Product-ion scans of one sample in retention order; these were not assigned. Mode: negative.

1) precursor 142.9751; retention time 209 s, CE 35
54.063 1.26, 59.014 100.00, 60.017 1.42

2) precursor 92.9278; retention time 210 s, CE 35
52.553 75.44, 53.356 59.52, 62.217 67.63, 63.203 63.28, 65.014 100.00, 65.390 67.04, 73.265 72.75, 78.409 62.70, 83.844 73.39

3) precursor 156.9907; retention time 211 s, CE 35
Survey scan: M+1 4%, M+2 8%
59.014 100.00

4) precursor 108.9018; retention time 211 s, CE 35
54.569 100.00, 55.971 78.66, 60.021 73.58, 64.340 76.90, 74.852 98.29, 81.383 87.40

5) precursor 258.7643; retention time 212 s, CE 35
62.901 10.11, 67.077 10.75, 75.899 9.16, 108.902 91.70, 110.899 100.00, 199.170 12.92, 222.842 15.44

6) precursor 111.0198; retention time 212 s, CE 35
54.915 67.58, 56.666 75.00, 60.298 92.33, 63.265 74.80, 63.271 66.85, 79.313 70.80, 82.608 80.66, 90.053 78.17, 94.523 70.90, 111.019 100.00

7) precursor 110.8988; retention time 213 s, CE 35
55.918 92.71, 56.754 87.91, 62.552 91.09, 65.092 88.66, 65.414 97.16, 65.490 90.14, 68.651 100.00, 103.800 94.26

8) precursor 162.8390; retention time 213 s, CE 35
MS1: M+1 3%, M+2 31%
50.976 15.83, 59.946 16.19, 61.988 38.96, 75.876 14.79, 132.114 15.45, 162.839 100.00

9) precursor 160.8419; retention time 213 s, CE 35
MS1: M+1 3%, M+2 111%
59.013 46.88, 59.066 18.15, 63.020 20.52, 74.016 17.02, 89.052 16.35, 101.060 25.20, 119.074 16.86, 160.842 100.00

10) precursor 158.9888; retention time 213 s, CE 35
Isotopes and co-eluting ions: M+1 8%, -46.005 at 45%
53.079 1.78, 59.014 100.00, 60.017 3.09, 61.018 3.21, 75.008 2.15, 83.002 1.54, 148.944 1.81, 149.013 1.68

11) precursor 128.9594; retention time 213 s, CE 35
64.055 82.08, 83.285 81.10, 94.017 80.37, 94.621 78.81, 96.989 91.26, 99.273 90.14, 99.689 100.00, 101.389 81.98, 123.220 83.79

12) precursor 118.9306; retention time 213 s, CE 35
59.014 100.00

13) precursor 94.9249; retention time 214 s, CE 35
51.028 100.00, 67.030 84.57, 70.896 78.03, 79.983 73.78, 81.045 82.03, 85.882 79.69

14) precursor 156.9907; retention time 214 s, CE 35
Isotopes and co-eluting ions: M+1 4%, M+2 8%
59.014 100.00

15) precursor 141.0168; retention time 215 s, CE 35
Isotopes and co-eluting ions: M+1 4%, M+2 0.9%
59.014 100.00

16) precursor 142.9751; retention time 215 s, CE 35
59.013 100.00, 73.903 1.45, 90.912 1.18

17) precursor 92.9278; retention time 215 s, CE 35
51.974 43.16, 59.013 76.22, 64.006 72.61, 65.014 100.00, 71.065 47.97

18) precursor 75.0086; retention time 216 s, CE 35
55.356 27.56, 55.402 29.27, 55.734 25.49, 62.702 29.05, 69.854 31.52, 75.008 100.00

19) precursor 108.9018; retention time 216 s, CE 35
58.348 81.59, 62.697 80.08, 67.868 98.88, 72.001 77.00, 77.307 90.82, 93.375 89.94, 94.426 100.00, 104.180 93.99

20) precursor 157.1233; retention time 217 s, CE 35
59.014 100.00

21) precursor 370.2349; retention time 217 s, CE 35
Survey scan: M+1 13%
59.013 59.62, 65.969 16.43, 68.978 16.83, 83.050 41.41, 99.963 16.13, 324.172 19.13, 370.234 100.00

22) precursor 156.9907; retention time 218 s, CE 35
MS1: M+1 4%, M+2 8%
59.014 100.00

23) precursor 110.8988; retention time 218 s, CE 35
52.842 89.42, 55.116 95.62, 98.286 98.69, 98.785 100.00

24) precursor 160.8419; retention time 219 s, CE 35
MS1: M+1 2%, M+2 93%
59.013 31.27, 63.949 14.67, 87.025 16.87, 89.095 15.84, 155.189 14.73, 160.842 100.00

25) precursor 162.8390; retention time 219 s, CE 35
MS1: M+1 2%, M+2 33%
50.160 13.82, 52.814 16.54, 61.988 41.77, 81.329 16.89, 87.490 15.60, 90.197 16.60, 101.786 16.42, 116.117 14.77, 147.472 17.03, 162.839 100.00

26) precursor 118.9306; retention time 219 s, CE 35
59.014 100.00

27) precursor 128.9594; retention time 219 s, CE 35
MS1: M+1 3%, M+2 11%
54.594 85.89, 57.034 95.41, 59.145 87.89, 79.616 93.36, 80.198 82.18, 81.210 100.00, 83.845 75.44, 94.022 84.33

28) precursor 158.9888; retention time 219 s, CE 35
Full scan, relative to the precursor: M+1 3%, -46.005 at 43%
59.014 100.00, 60.017 3.13, 61.018 6.82, 98.860 1.89, 116.928 2.32

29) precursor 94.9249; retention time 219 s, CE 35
50.360 90.33, 53.091 81.88, 56.630 91.65, 56.688 76.76, 67.879 85.84, 80.057 88.33, 83.084 94.14, 89.609 100.00

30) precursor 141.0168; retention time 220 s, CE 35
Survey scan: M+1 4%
59.014 100.00

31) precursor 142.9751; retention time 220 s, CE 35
59.013 100.00, 85.018 1.50, 101.043 1.55, 101.060 1.60, 119.087 1.42

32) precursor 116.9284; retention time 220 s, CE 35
59.013 54.00, 73.029 39.38, 99.925 100.00, 116.928 82.08

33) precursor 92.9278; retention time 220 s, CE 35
50.375 37.77, 52.263 39.16, 59.013 62.40, 65.014 100.00, 72.560 35.64, 88.431 33.59, 90.643 31.40, 90.992 36.74

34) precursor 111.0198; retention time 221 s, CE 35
52.066 58.40, 63.036 69.97, 103.902 59.42, 111.020 100.00

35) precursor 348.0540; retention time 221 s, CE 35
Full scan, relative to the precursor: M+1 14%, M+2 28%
63.950 85.99, 150.008 98.88, 223.081 98.34, 288.891 100.00

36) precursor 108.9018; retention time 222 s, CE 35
51.657 86.62, 52.935 81.15, 64.762 88.13, 67.514 78.12, 72.695 76.71, 76.641 100.00

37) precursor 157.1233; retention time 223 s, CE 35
59.014 100.00

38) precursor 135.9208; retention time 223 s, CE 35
59.013 14.12, 61.988 100.00, 67.934 14.66, 77.946 12.27, 113.105 13.46, 113.904 14.56

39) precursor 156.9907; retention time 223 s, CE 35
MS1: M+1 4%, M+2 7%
59.014 100.00

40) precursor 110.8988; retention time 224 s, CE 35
60.348 80.73, 63.201 100.00, 75.238 97.31, 75.570 90.78, 80.657 83.43, 85.526 87.18

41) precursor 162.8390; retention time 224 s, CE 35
61.988 59.18, 62.980 24.24, 79.950 22.03, 162.839 100.00

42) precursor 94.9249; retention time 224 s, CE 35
58.041 93.46, 60.923 90.09, 69.016 100.00, 77.062 86.08

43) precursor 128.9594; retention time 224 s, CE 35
69.004 80.76, 82.081 100.00, 86.991 81.79, 104.899 96.78, 108.071 84.81

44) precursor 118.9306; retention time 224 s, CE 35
59.014 100.00

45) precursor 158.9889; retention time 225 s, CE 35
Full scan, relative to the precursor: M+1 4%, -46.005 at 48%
59.013 100.00, 60.017 3.64, 61.018 6.46, 74.983 1.67, 107.084 1.73, 112.065 1.85, 116.908 2.10, 127.949 1.89, 149.986 2.03, 149.999 2.67, 150.025 2.20

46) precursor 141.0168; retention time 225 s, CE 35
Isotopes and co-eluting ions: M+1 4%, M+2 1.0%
59.014 100.00, 102.893 1.01

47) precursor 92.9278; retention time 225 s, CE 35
59.014 79.15, 65.014 100.00, 65.016 35.21, 65.892 47.78

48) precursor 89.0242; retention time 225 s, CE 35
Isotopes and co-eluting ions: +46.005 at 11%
59.013 33.72, 68.426 31.59, 74.690 29.66, 84.221 27.88, 89.024 100.00

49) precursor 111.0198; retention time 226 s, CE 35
51.714 64.70, 56.102 55.91, 58.351 62.40, 58.626 66.21, 72.277 65.28, 81.147 59.72, 94.752 63.72, 98.586 65.43, 102.214 68.02, 111.019 100.00

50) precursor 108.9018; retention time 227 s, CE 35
52.408 98.54, 62.656 82.13, 67.225 94.38, 73.534 79.88, 83.001 92.82, 89.767 100.00, 98.405 88.87

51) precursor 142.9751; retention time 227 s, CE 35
59.014 100.00, 60.017 1.78, 76.064 1.34, 100.925 1.49, 112.886 1.40

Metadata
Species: Vibrio cholerae
Acquired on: Thermo Fusion Orbitrap
Run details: strain: N16961 background; method: hilic neg; material: bacterial cells; sample source: Bacterial origin; factor: mutanat
Dataset: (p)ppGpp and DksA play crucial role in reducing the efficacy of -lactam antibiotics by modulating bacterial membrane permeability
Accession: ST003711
